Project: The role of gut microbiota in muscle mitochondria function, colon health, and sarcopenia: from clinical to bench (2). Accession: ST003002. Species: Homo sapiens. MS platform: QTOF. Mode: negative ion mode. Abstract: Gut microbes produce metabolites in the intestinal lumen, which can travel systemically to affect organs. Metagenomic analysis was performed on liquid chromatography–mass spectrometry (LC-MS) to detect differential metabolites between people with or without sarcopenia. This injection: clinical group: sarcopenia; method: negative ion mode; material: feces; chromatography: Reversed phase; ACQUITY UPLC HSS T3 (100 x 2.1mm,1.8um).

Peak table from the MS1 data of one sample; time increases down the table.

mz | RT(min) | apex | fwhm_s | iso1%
497.292 | 9.11 | 3.2e2 | 4 | -
225.926 | 9.15 | 4.0e2 | 12 | -
209.949 | 9.16 | 5.3e2 | 7 | -
328.248 | 9.16 | 4.0e2 | 5 | -
102.923 | 9.16 | 3.0e2 | 3 | -
500.912 | 9.17 | 3.1e2 | 7 | -
101.002 | 9.18 | 4.3e2 | 51 | -
770.861 | 9.18 | 3.3e2 | 8 | -
539.339 | 9.19 | 5.2e2 | 17 | -
955.968 | 9.20 | 4.8e2 | 156 | -
534.343 | 9.20 | 3.8e2 | 2 | -
391.284 | 9.20 | 2.8e2 | 4 | -
365.268 | 9.21 | 1.0e3 | 3 | -
160.936 | 9.21 | 2.8e2 | 9 | -
529.220 | 9.22 | 4.8e2 | 3 | -
341.224 | 9.22 | 3.5e2 | 3 | -
319.227 | 9.23 | 5.4e2 | 3 | -
566.217 | 9.23 | 4.3e2 | 2 | -
155.865 | 9.24 | 5.7e2 | 37 | -
469.330 | 9.24 | 5.2e2 | 3 | -
333.219 | 9.24 | 3.6e2 | 4 | -
204.970 | 9.24 | 3.5e2 | 10 | -
313.238 | 9.26 | 7.1e2 | 4 | -
138.890 | 9.26 | 4.6e2 | 5 | -
321.219 | 9.27 | 6.4e2 | 5 | -
557.199 | 9.27 | 4.5e2 | 2 | -
505.351 | 9.27 | 3.1e2 | 9 | -
460.267 | 9.27 | 1.1e3 | 4 | 28
560.192 | 9.27 | 8.7e2 | 3 | -
435.310 | 9.27 | 8.3e2 | 5 | -
773.566 | 9.27 | 7.1e2 | 3 | -
433.248 | 9.27 | 4.7e2 | 3 | -
101.925 | 9.27 | 4.7e2 | 28 | -
538.127 | 9.27 | 3.3e2 | 2 | -
477.320 | 9.27 | 2.9e2 | 7 | -
328.248 | 9.28 | 8.3e2 | 4 | -
391.244 | 9.28 | 5.4e2 | 2 | -
661.538 | 9.28 | 3.9e2 | 2 | -
551.393 | 9.28 | 3.1e2 | 11 | -
137.892 | 9.29 | 1.2e3 | 7 | -
457.292 | 9.29 | 7.1e2 | 5 | -
471.277 | 9.29 | 4.7e2 | 4 | -
234.819 | 9.29 | 4.2e2 | 11 | -
612.893 | 9.29 | 3.7e2 | 3 | -
153.868 | 9.31 | 7.3e2 | 37 | -
225.925 | 9.31 | 2.9e2 | 3 | -
626.275 | 9.34 | 4.5e2 | 3 | -
568.359 | 9.35 | 8.1e2 | 4 | -
571.334 | 9.35 | 6.9e2 | 4 | -
544.314 | 9.35 | 3.4e2 | 3 | -
101.002 | 9.36 | 4.2e2 | 23 | -
536.311 | 9.36 | 4.0e2 | 10 | -
269.211 | 9.37 | 4.3e2 | 3 | -
443.311 | 9.37 | 3.8e2 | 3 | -
345.263 | 9.37 | 9.7e2 | 3 | -
547.274 | 9.38 | 7.5e2 | 5 | -
925.600 | 9.38 | 6.1e2 | 3 | -
201.025 | 9.40 | 3.4e2 | 12 | -
507.366 | 9.42 | 4.8e2 | 24 | -
257.211 | 9.42 | 5.6e2 | 5 | -
770.861 | 9.43 | 3.6e2 | 19 | -
433.295 | 9.43 | 3.4e2 | 2 | -
243.196 | 9.45 | 7.8e2 | 4 | -
507.312 | 9.47 | 3.9e2 | 7 | -
255.196 | 9.47 | 3.6e2 | 7 | -
201.906 | 9.49 | 3.9e2 | 17 | -
225.926 | 9.52 | 2.9e2 | 7 | -
209.948 | 9.54 | 4.6e2 | 14 | -
227.202 | 9.54 | 3.2e2 | 5 | -
269.211 | 9.55 | 4.1e2 | 17 | -
226.977 | 9.55 | 3.0e2 | 5 | -
281.172 | 9.56 | 5.1e2 | 2 | -
164.836 | 9.57 | 3.0e2 | 4 | -
271.227 | 9.57 | 8.6e2 | 24 | -
82.954 | 9.59 | 3.4e2 | 12 | -
213.186 | 9.60 | 1.1e3 | 22 | -
550.222 | 9.60 | 3.6e2 | 3 | -
138.019 | 9.60 | 2.9e2 | 9 | -
983.989 | 9.61 | 2.7e2 | 3 | -
557.270 | 9.64 | 4.0e2 | 2 | -
347.279 | 9.64 | 3.5e2 | 3 | -
227.201 | 9.65 | 5.1e2 | 6 | -
222.952 | 9.65 | 2.7e2 | 3 | -
497.292 | 9.67 | 3.5e2 | 5 | -
295.227 | 9.67 | 4.9e2 | 13 | -
97.932 | 9.71 | 6.0e2 | 61 | -
432.276 | 9.72 | 5.7e2 | 3 | -
532.202 | 9.72 | 4.3e2 | 3 | -
138.890 | 9.72 | 4.0e2 | 19 | -
162.913 | 9.72 | 3.4e2 | 5 | -
100.926 | 9.73 | 1.5e3 | 59 | -
538.384 | 9.73 | 1.1e3 | 3 | -
638.309 | 9.73 | 6.1e2 | 3 | -
342.264 | 9.74 | 9.6e2 | 5 | -
405.259 | 9.74 | 8.8e2 | 6 | -
433.248 | 9.74 | 5.6e2 | 6 | -
481.351 | 9.74 | 4.4e2 | 4 | -
507.366 | 9.74 | 4.0e2 | 9 | -
983.989 | 9.74 | 3.4e2 | 13 | -
527.302 | 9.74 | 3.0e2 | 4 | -
442.189 | 9.75 | 1.4e3 | 3 | 27
463.180 | 9.75 | 5.7e2 | 5 | 41
575.139 | 9.75 | 5.6e2 | 3 | -
414.266 | 9.75 | 5.1e2 | 5 | -
563.332 | 9.75 | 4.1e2 | 4 | -
113.926 | 9.75 | 3.2e2 | 3 | -
515.206 | 9.76 | 5.7e2 | 6 | -
199.851 | 9.76 | 5.0e2 | 4 | -
457.292 | 9.76 | 4.6e2 | 7 | -
460.266 | 9.76 | 1.6e3 | 6 | 24
579.260 | 9.76 | 4.0e2 | 3 | -
101.925 | 9.77 | 5.0e2 | 28 | -
973.416 | 9.77 | 2.8e2 | 4 | -
770.861 | 9.81 | 3.8e2 | 33 | -
59.015 | 9.81 | 6.4e2 | 4 | -
469.331 | 9.81 | 5.0e2 | 3 | -
480.308 | 9.83 | 6.1e2 | 4 | -
226.977 | 9.83 | 3.5e2 | 3 | -
381.260 | 9.84 | 6.7e2 | 3 | -
435.231 | 9.85 | 3.3e2 | 2 | -
384.235 | 9.86 | 1.1e3 | 4 | -
357.216 | 9.86 | 3.5e2 | 2 | -
980.012 | 9.86 | 3.1e2 | 25 | -
236.817 | 9.86 | 3.1e2 | 4 | -
442.188 | 9.87 | 5.9e2 | 4 | -
227.201 | 9.88 | 3.7e2 | 3 | -
458.250 | 9.91 | 4.7e2 | 4 | -
747.554 | 9.92 | 1.1e3 | 2 | 41
323.235 | 9.92 | 9.9e2 | 3 | -
473.197 | 9.92 | 7.0e2 | 3 | -
749.566 | 9.92 | 3.5e2 | 2 | -
325.232 | 9.92 | 3.2e2 | 2 | -
455.277 | 9.94 | 4.1e2 | 3 | -
433.293 | 9.94 | 3.4e2 | 3 | -
155.865 | 9.96 | 5.4e2 | 57 | -
507.367 | 9.96 | 3.7e2 | 19 | -
389.268 | 9.99 | 7.3e2 | 2 | -
197.962 | 10.01 | 4.9e2 | 49 | -
201.906 | 10.01 | 4.1e2 | 12 | -
227.201 | 10.01 | 5.3e2 | 14 | -
297.153 | 10.03 | 8.8e2 | 11 | -
359.280 | 10.04 | 2.9e2 | 3 | -
471.346 | 10.05 | 8.8e2 | 3 | -
535.399 | 10.06 | 2.8e2 | 9 | -
101.925 | 10.07 | 3.0e2 | 6 | -
433.331 | 10.08 | 3.7e2 | 3 | -
382.220 | 10.09 | 6.3e2 | 3 | -
335.219 | 10.09 | 4.4e2 | 2 | -
333.219 | 10.10 | 1.2e3 | 4 | -
612.893 | 10.11 | 3.5e2 | 23 | -
298.163 | 10.12 | 3.6e2 | 3 | -
295.188 | 10.13 | 5.9e2 | 3 | -
103.977 | 10.14 | 8.3e2 | 38 | -
535.308 | 10.14 | 5.3e2 | 12 | -
271.227 | 10.16 | 1.3e3 | 3 | -
351.230 | 10.21 | 1.2e3 | 3 | -
59.015 | 10.21 | 7.4e2 | 3 | -
353.226 | 10.21 | 5.7e2 | 2 | -
375.274 | 10.21 | 1.1e3 | 4 | -
507.313 | 10.21 | 3.5e2 | 4 | -
481.297 | 10.24 | 4.4e2 | 20 | -
361.295 | 10.28 | 5.8e2 | 2 | -
495.276 | 10.30 | 3.5e2 | 6 | -
768.861 | 10.34 | 5.3e2 | 206 | -
201.906 | 10.34 | 3.4e2 | 8 | -
499.308 | 10.35 | 4.0e2 | 5 | -
539.339 | 10.36 | 4.1e2 | 8 | -
786.837 | 10.36 | 3.2e2 | 2 | -
297.242 | 10.37 | 3.6e2 | 2 | -
59.015 | 10.38 | 7.4e2 | 5 | -
403.284 | 10.39 | 7.3e2 | 2 | -
138.890 | 10.39 | 3.3e2 | 4 | -
466.280 | 10.40 | 3.8e2 | 2 | -
593.475 | 10.40 | 3.4e2 | 2 | -
337.250 | 10.40 | 1.2e3 | 3 | -
301.216 | 10.40 | 8.6e2 | 3 | -
361.295 | 10.41 | 7.2e2 | 4 | -
339.248 | 10.41 | 4.8e2 | 2 | -
253.793 | 10.46 | 4.8e2 | 35 | -
101.925 | 10.48 | 3.5e2 | 7 | -
277.216 | 10.50 | 6.6e2 | 3 | -
212.910 | 10.50 | 4.7e2 | 106 | -
255.791 | 10.51 | 3.5e2 | 22 | -
114.990 | 10.52 | 2.7e2 | 6 | -
389.245 | 10.55 | 5.5e2 | 3 | -
162.913 | 10.55 | 2.7e2 | 4 | -
307.204 | 10.57 | 8.4e2 | 4 | -
225.221 | 10.57 | 4.6e2 | 3 | -
309.202 | 10.57 | 3.3e2 | 2 | -
174.966 | 10.57 | 2.8e2 | 3 | -
334.222 | 10.58 | 8.0e2 | 5 | -
156.944 | 10.60 | 3.5e2 | 13 | -
786.837 | 10.62 | 3.3e2 | 3 | -
235.820 | 10.63 | 2.7e2 | 5 | -
285.242 | 10.68 | 4.5e2 | 3 | -
599.365 | 10.72 | 6.0e2 | 15 | -
634.888 | 10.72 | 5.6e2 | 109 | -
113.926 | 10.73 | 2.9e2 | 7 | -
327.231 | 10.75 | 4.8e2 | 2 | -
303.231 | 10.76 | 4.3e2 | 3 | -
